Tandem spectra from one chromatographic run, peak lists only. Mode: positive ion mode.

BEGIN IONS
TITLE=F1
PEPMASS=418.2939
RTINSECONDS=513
109.1059 5
139.1125 5
184.8872 8
216.8466 5
222.1001 6
306.1686 24
307.1707 8
400.1964 5
416.2858 6
418.2933 100
END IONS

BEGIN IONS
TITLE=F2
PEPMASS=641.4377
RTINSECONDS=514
117.0909 6
162.9083 4
233.1750 9
283.2605 4
312.3040 3
391.2126 4
414.2935 5
447.2927 4
505.3308 5
641.4362 100
END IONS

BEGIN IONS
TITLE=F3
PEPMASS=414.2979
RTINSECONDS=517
79.0535 7
86.0985 6
119.0850 9
139.0445 6
142.9865 8
162.0569 6
173.1311 6
221.1560 6
274.1628 6
414.2973 100
END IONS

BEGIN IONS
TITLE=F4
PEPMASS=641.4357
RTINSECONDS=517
91.0557 4
117.0934 3
184.8918 4
313.2035 3
389.2495 3
414.3011 3
561.3462 3
563.3630 4
578.5546 3
641.4371 100
END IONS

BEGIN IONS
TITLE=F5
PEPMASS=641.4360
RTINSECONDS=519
184.8900 5
277.1065 5
301.2087 5
401.1352 7
447.2910 5
505.3368 7
561.3450 5
563.3774 6
639.3973 7
641.4351 100
END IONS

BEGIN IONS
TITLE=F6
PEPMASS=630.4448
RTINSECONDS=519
251.0872 36
308.1534 48
331.2088 55
348.1400 38
389.2574 48
460.2657 100
461.2750 57
505.3358 52
520.2927 62
572.3922 67
END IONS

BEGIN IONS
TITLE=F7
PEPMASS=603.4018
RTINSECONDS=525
223.1502 8
228.1400 14
325.2167 14
333.1457 9
334.1254 9
389.2090 8
491.2718 10
522.3978 8
543.3800 15
603.4022 100
END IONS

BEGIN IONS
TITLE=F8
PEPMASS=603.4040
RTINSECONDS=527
223.1468 11
245.1594 13
250.1495 14
292.1581 14
325.2151 12
462.3043 16
521.3961 12
543.3843 33
544.3855 25
603.4041 100
END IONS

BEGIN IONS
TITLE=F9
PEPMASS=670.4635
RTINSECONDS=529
172.0987 5
313.1938 3
343.2000 3
428.3187 3
435.2845 3
447.2929 4
505.3411 3
528.2470 3
667.4053 3
670.4642 100
END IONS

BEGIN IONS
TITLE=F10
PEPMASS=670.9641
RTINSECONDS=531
105.0606 4
175.1459 4
221.1191 4
281.1369 4
313.1975 3
361.2144 4
447.2972 5
563.3882 3
621.4363 5
670.9628 100
END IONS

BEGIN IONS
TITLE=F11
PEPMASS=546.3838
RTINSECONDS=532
177.0912 22
281.1736 20
304.1585 24
322.1620 29
322.1703 19
378.2308 18
432.2408 22
434.2581 26
481.2648 21
546.3819 100
END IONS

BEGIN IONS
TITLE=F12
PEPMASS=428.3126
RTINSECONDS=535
131.0121 12
132.1064 16
133.0999 11
155.0790 11
175.1172 10
226.0730 11
266.0714 11
297.1661 10
405.1914 10
428.3148 100
END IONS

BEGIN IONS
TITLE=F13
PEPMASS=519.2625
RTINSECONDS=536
172.0971 5
220.0928 5
240.0833 5
251.0450 5
307.1137 4
363.1741 11
475.3189 6
517.1577 5
517.3822 12
519.2625 100
END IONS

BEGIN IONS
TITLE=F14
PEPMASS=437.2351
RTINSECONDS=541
183.0506 9
184.8889 17
199.0740 8
240.1674 9
272.1510 11
301.2419 8
434.3359 9
435.2206 8
435.3139 11
437.2346 100
END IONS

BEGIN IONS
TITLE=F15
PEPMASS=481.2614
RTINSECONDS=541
90.9776 7
107.0565 7
172.0990 10
184.8902 11
242.0843 7
252.2687 7
254.0948 7
454.1986 7
479.2679 25
481.2596 100
END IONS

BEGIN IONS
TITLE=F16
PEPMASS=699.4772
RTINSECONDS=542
90.9777 3
99.0822 3
157.1370 3
172.1011 3
389.2497 6
447.2879 3
563.3920 4
643.4218 4
660.7462 4
699.4750 100
END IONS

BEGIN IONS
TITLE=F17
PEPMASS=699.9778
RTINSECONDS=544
172.0977 3
175.1317 5
205.1183 4
290.1808 3
389.2422 5
448.2967 4
505.3330 5
643.4315 6
698.4675 4
699.9780 100
END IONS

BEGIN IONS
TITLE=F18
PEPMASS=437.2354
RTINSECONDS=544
125.0266 7
134.9976 6
147.1202 8
172.0957 7
172.1032 6
184.8900 10
201.1237 6
225.0533 8
371.2282 8
437.2357 100
END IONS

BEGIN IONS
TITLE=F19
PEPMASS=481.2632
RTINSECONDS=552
87.0470 6
93.0905 5
135.0116 8
162.9051 5
184.8891 10
189.1656 5
310.1741 6
336.1912 5
479.2413 6
481.2610 100
END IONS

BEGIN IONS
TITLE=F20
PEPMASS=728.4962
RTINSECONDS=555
220.8714 4
274.0860 4
284.8220 5
292.1585 4
331.2054 4
563.3701 5
671.4771 5
726.4720 4
726.8452 4
728.4962 100
END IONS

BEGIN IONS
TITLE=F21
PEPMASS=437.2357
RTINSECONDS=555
160.9043 8
162.0815 8
175.9851 8
184.8888 26
200.1328 8
200.8646 8
378.0616 8
435.2272 11
435.3321 8
437.2362 100
END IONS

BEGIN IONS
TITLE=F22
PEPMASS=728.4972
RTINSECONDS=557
80.9484 7
284.8143 4
306.1714 6
324.1600 4
389.2501 4
589.4996 4
606.7919 4
621.4075 4
726.8503 4
728.4974 100
END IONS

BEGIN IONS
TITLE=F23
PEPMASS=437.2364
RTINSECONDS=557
93.0739 7
109.1017 7
158.0851 6
167.1412 6
184.8894 10
265.1365 7
271.2368 6
391.3208 7
435.2182 10
437.2361 100
END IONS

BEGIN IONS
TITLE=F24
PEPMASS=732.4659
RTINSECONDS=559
288.1534 18
306.1692 62
324.1778 23
672.4449 20
728.4946 18
728.9978 41
729.5000 49
729.9993 19
730.4572 14
732.4678 100
END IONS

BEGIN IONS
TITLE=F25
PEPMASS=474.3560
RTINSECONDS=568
85.8770 15
113.0968 11
200.9748 10
251.0443 12
307.1132 11
362.2303 25
363.1712 16
363.2349 12
471.3220 10
474.3591 100
END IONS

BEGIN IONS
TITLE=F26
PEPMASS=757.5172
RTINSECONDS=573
80.9699 6
186.1328 6
201.0957 6
209.0314 6
229.0400 6
366.0152 9
389.2567 8
563.3714 6
755.4626 9
757.5184 100
END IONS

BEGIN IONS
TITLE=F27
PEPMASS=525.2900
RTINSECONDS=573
98.0710 11
184.8857 13
189.8441 10
284.8186 10
385.8859 9
387.2502 12
522.6061 10
523.2703 11
523.3937 10
525.2881 100
END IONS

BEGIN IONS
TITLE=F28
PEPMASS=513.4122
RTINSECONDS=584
137.0958 2
167.1462 2
184.8901 4
281.2168 2
288.1863 2
343.2140 2
404.3925 2
435.2227 2
511.3843 2
513.4121 100
END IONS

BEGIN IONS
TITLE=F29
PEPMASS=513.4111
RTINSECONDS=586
144.0716 5
154.0916 5
179.0784 6
221.7434 5
228.0571 6
286.2323 5
308.1848 6
369.2047 5
511.3818 9
513.4110 100
END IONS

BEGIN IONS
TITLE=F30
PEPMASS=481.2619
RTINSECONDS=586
95.0832 6
98.9883 9
106.0682 7
141.0527 11
148.9801 6
175.1526 7
184.8864 11
249.2152 6
279.1637 6
481.2611 100
END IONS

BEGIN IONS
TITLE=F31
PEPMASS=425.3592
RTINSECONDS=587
87.0450 4
95.0879 4
97.1011 4
140.0722 3
169.1438 4
205.0441 4
254.7529 4
271.0728 3
283.1801 3
425.3586 100
END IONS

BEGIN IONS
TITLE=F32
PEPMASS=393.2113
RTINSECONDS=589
81.0683 9
97.1009 13
149.0251 18
155.0259 12
181.1139 10
218.1324 11
226.9569 10
339.2594 11
391.2733 10
393.2086 100
END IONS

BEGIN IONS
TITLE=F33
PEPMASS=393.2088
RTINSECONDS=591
99.0834 11
118.8936 12
121.0994 11
149.0206 26
213.0684 12
234.0914 11
272.7808 12
391.1577 13
391.1933 16
393.2096 100
END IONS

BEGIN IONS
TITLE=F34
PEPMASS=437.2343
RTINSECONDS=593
109.1003 7
127.0731 4
131.0861 4
151.1185 4
175.1395 4
316.3622 4
419.3138 4
434.4060 5
435.2169 5
437.2356 100
END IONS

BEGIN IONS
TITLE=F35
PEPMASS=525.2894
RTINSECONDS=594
95.0919 9
110.0375 8
136.0760 8
184.8905 11
190.9004 31
191.9037 15
233.1344 9
261.1081 8
523.2771 9
525.2846 100
END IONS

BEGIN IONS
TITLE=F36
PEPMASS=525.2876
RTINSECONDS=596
123.1136 11
137.1424 10
172.0908 7
173.1026 8
186.1129 8
190.9016 22
252.1454 8
286.1685 7
523.2739 9
525.2856 100
END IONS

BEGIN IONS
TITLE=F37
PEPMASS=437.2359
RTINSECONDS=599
81.0722 7
93.0714 8
101.0629 9
121.1214 7
135.1156 7
172.0973 8
189.1684 7
283.2544 7
435.2267 8
437.2371 100
END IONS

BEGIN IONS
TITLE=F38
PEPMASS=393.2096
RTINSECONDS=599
96.0909 9
97.1022 10
109.0992 11
133.8201 10
151.1487 8
261.0421 8
267.2188 10
285.2518 9
391.2890 11
393.2101 100
END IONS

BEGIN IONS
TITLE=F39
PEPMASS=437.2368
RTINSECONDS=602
123.1292 9
127.0732 7
147.1204 8
181.1007 6
185.1328 6
244.0679 8
391.3485 10
393.1438 7
396.0539 7
437.2370 100
END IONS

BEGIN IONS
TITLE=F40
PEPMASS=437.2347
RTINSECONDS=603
69.0238 7
97.0440 6
101.0619 6
145.0300 7
147.0960 6
186.1179 10
419.3760 9
435.2164 8
435.3498 7
437.2338 100
END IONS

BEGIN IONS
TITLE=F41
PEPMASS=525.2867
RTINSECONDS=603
83.0906 8
109.1032 7
117.9007 7
190.9031 11
202.9800 7
343.3206 8
419.2242 8
479.3755 7
481.3679 8
525.2874 100
END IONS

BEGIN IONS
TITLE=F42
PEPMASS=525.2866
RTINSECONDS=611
87.0450 7
95.0841 7
148.9777 13
190.9022 10
208.9192 8
249.2184 7
407.1833 7
523.2814 11
523.4194 8
525.2856 100
END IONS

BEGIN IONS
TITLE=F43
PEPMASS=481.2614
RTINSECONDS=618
91.0552 11
95.0453 9
95.0832 9
153.1406 10
267.1143 12
272.1835 9
322.2834 9
343.2211 10
370.2864 10
481.2627 100
END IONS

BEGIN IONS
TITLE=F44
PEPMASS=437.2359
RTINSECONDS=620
125.0977 8
136.0179 9
172.0978 13
186.1156 8
215.0605 8
277.2407 8
345.2064 8
435.2294 10
435.4008 9
437.2339 100
END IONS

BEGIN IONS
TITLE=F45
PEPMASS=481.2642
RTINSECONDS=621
132.0849 8
149.1305 8
172.1002 6
243.1739 6
372.2090 6
403.1938 6
435.2657 6
457.5211 6
479.2370 9
481.2617 100
END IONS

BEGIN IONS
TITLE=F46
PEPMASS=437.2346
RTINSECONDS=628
123.1225 9
135.1224 11
198.0880 10
213.1150 9
234.1524 9
262.1189 9
268.1135 11
269.1457 10
315.2074 9
437.2365 100
END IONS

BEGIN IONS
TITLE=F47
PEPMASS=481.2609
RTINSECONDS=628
109.1033 14
118.9717 7
159.1266 7
172.0997 8
242.1493 7
266.1128 7
291.0824 7
345.1688 7
391.1714 7
481.2639 100
END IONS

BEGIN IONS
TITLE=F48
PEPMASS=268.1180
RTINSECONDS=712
87.0464 25
101.0612 100
102.0676 20
135.0041 12
138.0925 11
146.0724 10
184.1103 10
186.0763 9
186.1104 34
203.0722 15
END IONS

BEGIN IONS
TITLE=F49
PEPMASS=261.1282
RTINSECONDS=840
123.0818 9
139.0451 11
167.0698 18
169.0754 10
177.1273 10
179.1383 12
192.1115 11
220.1662 10
259.1049 15
261.1292 100
END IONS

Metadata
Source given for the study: environmental samples
MS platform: maXis
Preparation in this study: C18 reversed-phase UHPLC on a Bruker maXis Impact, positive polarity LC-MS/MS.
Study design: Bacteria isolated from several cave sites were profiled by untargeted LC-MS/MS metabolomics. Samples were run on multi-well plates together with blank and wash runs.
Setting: cave
Material: bacterial isolate
Study: Cave Bacteria Metabolic Profiling
